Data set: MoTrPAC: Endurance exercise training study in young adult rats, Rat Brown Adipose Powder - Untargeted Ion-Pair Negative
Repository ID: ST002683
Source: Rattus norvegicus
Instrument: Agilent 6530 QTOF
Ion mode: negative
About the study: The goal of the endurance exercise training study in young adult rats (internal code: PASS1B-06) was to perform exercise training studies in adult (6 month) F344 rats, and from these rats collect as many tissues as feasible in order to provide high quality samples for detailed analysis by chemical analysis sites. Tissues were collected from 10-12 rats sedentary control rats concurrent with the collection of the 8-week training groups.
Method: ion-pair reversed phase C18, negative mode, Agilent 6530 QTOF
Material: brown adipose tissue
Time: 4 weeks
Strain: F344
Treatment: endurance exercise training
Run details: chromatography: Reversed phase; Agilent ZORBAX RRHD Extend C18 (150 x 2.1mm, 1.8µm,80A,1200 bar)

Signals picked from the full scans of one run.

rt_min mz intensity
14.65 570.310 3.1e3
14.65 293.172 3.1e3
14.65 1038.007 2.6e3
14.65 316.916 2.3e3
14.65 1074.021 2.2e3
14.66 302.161 1.0e4
14.66 704.251 7.0e3
14.68 557.417 6.2e3
14.68 611.301 4.6e3
14.68 732.294 3.0e3
14.68 752.483 3.0e3
14.68 741.794 2.6e3
14.68 907.003 2.4e3
14.68 953.425 2.4e3
14.68 1072.019 2.2e3
14.70 647.313 4.3e3
14.70 1149.412 2.9e3
14.70 551.308 2.2e3
14.71 1078.023 2.1e3
14.73 526.312 5.8e3
14.75 562.296 1.0e4
14.75 579.306 7.6e3
14.75 643.289 6.9e3
14.75 474.344 6.7e3
14.75 541.317 6.2e3
14.75 953.447 5.0e3
14.75 931.463 4.7e3
14.75 477.318 4.0e3
14.75 1038.421 4.0e3
14.75 576.331 3.9e3
14.75 528.474 2.4e3
14.75 1038.017 2.1e3
14.76 567.354 8.2e3
14.76 959.199 8.1e3
14.76 1044.176 5.8e3
14.76 701.292 4.7e3
14.76 1129.152 4.5e3
14.76 485.279 4.0e3
14.76 570.333 2.6e3
14.76 1123.403 2.4e3
14.76 732.253 2.4e3
14.78 571.853 6.9e3
14.78 486.876 6.5e3
14.78 656.831 5.8e3
14.78 316.921 3.7e3
14.78 489.366 3.7e3
14.78 894.946 3.4e3
14.80 765.244 7.4e3
14.80 522.303 7.3e3
14.80 401.899 6.3e3
14.80 741.809 5.4e3
14.80 826.787 4.7e3
14.80 653.245 4.7e3
14.80 850.221 4.6e3
14.80 911.764 3.3e3
14.80 996.742 2.7e3
14.80 1046.345 2.4e3
14.80 896.339 2.3e3
14.81 544.279 9.3e3
14.81 557.428 6.6e3
14.81 434.237 3.5e3
14.81 546.300 3.0e3
14.81 402.261 2.1e3
14.81 822.610 2.1e3
14.83 750.072 9.8e3
14.83 323.190 8.0e3
14.83 920.026 6.1e3
14.83 1005.004 4.3e3
14.83 829.295 3.9e3
14.83 1089.989 3.4e3
14.83 637.358 3.3e3
14.83 744.318 2.2e3
14.83 337.184 2.1e3
14.85 835.050 7.9e3
14.85 531.273 6.8e3
14.85 410.236 6.6e3
14.85 843.312 6.5e3
14.85 1013.267 3.8e3
14.85 535.240 3.3e3
14.85 738.278 2.7e3
14.85 605.246 2.4e3
14.85 659.344 2.3e3
14.85 933.429 2.3e3
14.86 651.375 9.8e3
14.86 552.331 9.7e3
14.86 673.357 8.0e3
14.86 557.383 7.8e3
14.86 758.334 5.2e3
14.86 928.289 4.2e3
14.86 378.156 3.9e3
14.86 295.228 3.9e3
14.86 848.450 3.1e3
14.86 818.499 2.9e3
14.86 471.213 2.9e3
14.86 852.584 2.6e3
14.86 225.186 2.5e3
14.88 976.303 7.2e3
14.88 500.357 5.6e3
14.88 592.250 4.3e3
14.88 669.295 2.6e3
14.88 646.314 2.1e3
14.90 531.346 9.5e3
14.90 566.330 9.3e3
14.90 751.275 8.6e3
14.90 836.251 8.5e3
14.90 929.492 7.5e3
14.90 561.255 7.1e3
14.90 921.228 4.3e3
14.90 297.243 3.6e3
14.90 660.347 3.4e3
14.90 1014.470 2.9e3
14.90 503.332 2.8e3
14.90 1099.449 2.8e3
14.90 830.512 2.7e3
14.90 829.523 2.3e3
14.91 407.187 7.0e3
14.91 367.216 6.1e3
14.91 496.143 5.4e3
14.91 568.318 3.1e3
14.91 132.924 2.9e3
14.91 759.337 2.7e3
14.91 415.353 2.4e3
14.91 115.921 2.3e3
14.91 1098.243 2.2e3
14.93 583.284 3.2e3
14.95 609.256 9.0e3
14.95 714.298 7.3e3
14.95 892.517 6.6e3
14.95 850.467 5.6e3
14.95 694.233 4.6e3
14.95 435.210 4.2e3
14.95 594.302 4.1e3
14.95 303.232 3.8e3
14.95 1026.321 3.5e3
14.95 779.209 3.4e3
14.95 944.944 2.2e3
14.96 811.515 6.7e3
14.96 826.470 5.9e3
14.96 482.349 5.2e3
14.96 411.242 5.0e3
14.96 1002.321 4.6e3
14.96 972.370 4.6e3
14.96 799.276 2.9e3
14.96 706.284 2.6e3
14.96 567.329 2.3e3
14.96 825.233 2.3e3
14.98 1043.610 1.0e4
14.98 670.234 9.8e3
14.98 526.294 7.9e3
14.98 945.231 7.2e3
14.98 755.212 5.8e3
14.98 953.494 5.8e3
14.98 1030.209 5.0e3
14.98 840.188 4.2e3
14.98 1115.188 3.9e3
14.98 1128.587 3.8e3
14.98 485.324 3.5e3
14.98 1038.471 3.0e3
14.98 854.501 3.0e3
14.98 925.165 3.0e3
14.98 986.607 2.4e3
14.98 1113.633 2.1e3
15.00 687.324 6.7e3
15.00 684.349 5.4e3
15.00 1114.623 5.2e3
15.00 826.224 4.1e3
15.00 455.269 2.9e3
15.00 528.308 2.6e3
15.00 911.203 2.2e3
15.01 655.422 1.0e4
15.01 1052.337 9.0e3
15.01 1019.611 9.0e3
15.01 741.245 7.2e3
15.01 540.332 5.3e3
15.01 653.291 4.2e3
15.01 1104.590 3.6e3
15.03 557.364 9.6e3
15.03 844.517 7.1e3
15.03 646.234 7.0e3
15.03 1090.623 6.9e3
15.03 1080.588 5.5e3
15.03 558.288 5.2e3
15.03 731.212 4.0e3
15.03 620.358 3.1e3
15.03 1175.602 2.7e3
15.03 564.333 2.6e3
15.05 1097.678 5.6e3
15.05 504.310 5.4e3
15.05 830.501 4.0e3
15.05 1165.568 3.4e3
15.05 816.486 2.8e3
15.05 816.188 2.5e3
15.06 1006.209 9.2e3
15.06 858.532 9.2e3
15.06 1091.187 6.4e3
15.06 349.206 6.2e3
15.06 271.228 6.1e3
15.06 943.510 3.5e3
15.06 748.303 2.4e3
15.08 251.203 4.5e3
15.08 1176.164 4.2e3
15.08 447.216 4.2e3
15.08 496.231 3.6e3
15.10 1050.320 7.2e3
15.10 594.133 5.7e3
15.10 767.260 5.4e3
15.10 433.237 4.5e3
15.10 975.498 4.2e3
15.10 568.251 3.4e3
15.10 937.214 3.0e3
15.10 496.307 2.6e3
15.10 681.297 2.6e3
15.10 472.303 2.4e3
15.10 947.466 2.3e3
15.10 679.304 2.2e3
15.10 1116.634 2.1e3
15.11 647.321 5.0e3
15.11 564.345 3.6e3
15.11 611.271 3.4e3
15.11 852.237 3.0e3
15.13 628.363 4.6e3
15.13 1076.653 4.0e3
15.13 680.364 3.7e3
15.13 919.510 2.8e3
15.13 566.348 2.6e3
15.13 1161.632 2.1e3
15.15 982.209 7.9e3
15.15 1052.652 6.5e3
15.15 1067.185 6.1e3
15.15 573.422 5.8e3
15.15 834.531 4.8e3
15.15 1152.163 4.7e3
15.15 1137.630 4.6e3
15.15 636.352 4.2e3
15.15 569.321 3.6e3
15.15 537.258 2.3e3
15.15 820.516 2.3e3
15.15 716.313 2.2e3
15.15 806.502 2.1e3
15.16 607.262 3.9e3
15.18 572.305 4.6e3
15.18 473.232 4.5e3
15.18 367.232 4.2e3
15.18 1081.717 3.8e3
15.18 849.065 3.7e3
15.18 996.742 3.5e3
15.18 934.042 2.8e3
15.18 656.365 2.4e3
15.18 593.365 2.4e3
15.18 457.400 2.2e3
15.20 656.831 9.2e3
15.20 486.876 8.7e3
15.20 571.854 7.3e3
15.20 741.809 6.6e3
15.20 401.899 6.0e3
15.20 509.155 6.0e3
15.20 826.786 4.9e3
15.20 679.110 4.8e3
15.20 594.267 4.6e3
15.20 297.244 4.4e3
15.20 764.087 3.5e3
15.20 1166.695 2.4e3
15.20 421.203 2.3e3
15.21 911.764 5.2e3
15.21 231.944 3.6e3
15.21 438.268 3.2e3
15.21 730.312 2.8e3
15.21 801.530 2.4e3
15.21 593.308 2.1e3
15.23 425.258 1.0e4
15.23 604.362 8.5e3
15.23 458.349 7.3e3
15.23 461.322 7.1e3
15.23 886.212 6.6e3
15.23 549.320 6.0e3
15.23 971.188 5.4e3
15.23 502.294 5.0e3
15.23 1056.167 4.5e3
15.23 161.093 3.8e3
15.23 1141.144 3.8e3
15.23 543.326 3.8e3
15.23 205.083 3.2e3
15.23 719.273 3.0e3
15.23 692.315 3.0e3
15.23 570.325 2.8e3
15.23 1030.616 2.6e3
15.23 461.362 2.5e3
15.23 804.252 2.4e3
15.23 357.310 2.1e3
15.25 668.314 1.0e4
15.25 753.290 7.9e3
15.25 563.272 7.8e3
15.25 838.269 6.6e3
15.25 687.383 4.5e3
15.25 923.244 4.5e3
15.25 733.226 4.3e3
15.25 648.249 3.9e3
15.25 1008.222 3.2e3
15.25 818.204 2.8e3
15.25 398.327 2.3e3
15.26 585.308 8.6e3
15.26 469.283 8.1e3
15.26 924.371 7.6e3
15.26 460.284 4.7e3
15.26 1152.161 3.6e3
15.26 792.189 2.4e3
15.28 1019.650 7.5e3
15.28 1078.666 6.8e3
15.28 622.233 6.2e3
15.28 513.310 5.1e3
15.28 973.624 3.8e3
15.28 707.210 3.6e3
15.28 1163.645 2.5e3
15.28 299.201 2.4e3
15.28 1041.632 2.3e3
15.28 526.457 2.1e3
15.30 1032.588 7.6e3
15.30 362.195 5.9e3
15.30 534.283 5.0e3
15.30 359.220 4.0e3
15.30 1117.565 3.6e3
15.30 724.303 3.2e3
15.30 515.275 2.8e3
15.30 645.387 2.4e3
15.30 601.363 2.1e3
15.31 1134.656 6.3e3
15.31 806.501 4.8e3
15.31 721.328 4.5e3
15.31 718.352 4.2e3
15.31 1131.679 3.7e3
15.31 528.474 3.7e3
15.31 530.303 3.5e3
15.31 541.334 2.5e3
15.33 820.516 4.5e3
15.33 455.410 3.3e3
15.33 353.217 3.0e3
15.35 409.236 9.6e3
15.35 472.232 7.9e3
15.35 950.386 5.3e3
15.35 143.992 4.9e3
15.35 502.374 4.1e3
15.35 1067.648 3.5e3
15.35 904.569 2.2e3
15.36 1045.666 9.1e3
15.36 572.317 8.9e3
15.36 1004.337 8.6e3
15.36 351.221 7.7e3
15.36 484.365 4.6e3
15.36 568.347 4.6e3
15.36 381.247 3.8e3
15.36 569.346 3.4e3
15.36 1152.625 3.0e3
15.36 608.355 2.4e3
15.38 982.208 9.6e3
15.38 1067.186 6.6e3
15.38 684.299 4.2e3
15.38 1152.162 3.7e3
15.38 413.291 3.7e3
15.38 487.340 2.6e3
15.38 1094.649 2.2e3
15.38 742.272 2.2e3
15.40 321.211 1.0e4
15.40 1058.603 8.7e3
15.40 1143.581 5.1e3
15.40 363.222 2.5e3
15.41 957.595 9.5e3
15.41 818.203 8.1e3
15.41 988.159 5.0e3
15.41 979.577 4.6e3
15.41 541.290 4.3e3
15.41 561.302 3.3e3
15.41 481.308 2.7e3
15.41 1064.553 2.3e3
15.41 966.639 2.2e3
15.41 645.279 2.2e3
15.43 1030.352 9.8e3
15.43 1104.683 9.4e3
15.43 1084.619 8.0e3
15.43 662.366 6.6e3
15.43 1163.645 6.5e3
15.43 665.340 6.0e3
15.43 903.181 5.6e3
15.43 1169.595 4.4e3
15.43 566.349 2.9e3
15.43 506.325 2.7e3
15.43 613.287 2.7e3
15.43 1158.114 2.4e3
15.44 1189.662 4.3e3
15.44 729.386 4.1e3
15.44 774.566 3.6e3
15.44 1073.137 2.8e3
15.44 748.551 2.6e3
15.44 1052.335 2.5e3
15.44 832.516 2.2e3
15.46 338.195 8.6e3
15.46 1008.224 8.3e3
15.46 395.247 7.7e3
15.46 335.221 7.5e3
15.46 1093.200 5.2e3
15.46 1178.178 4.1e3
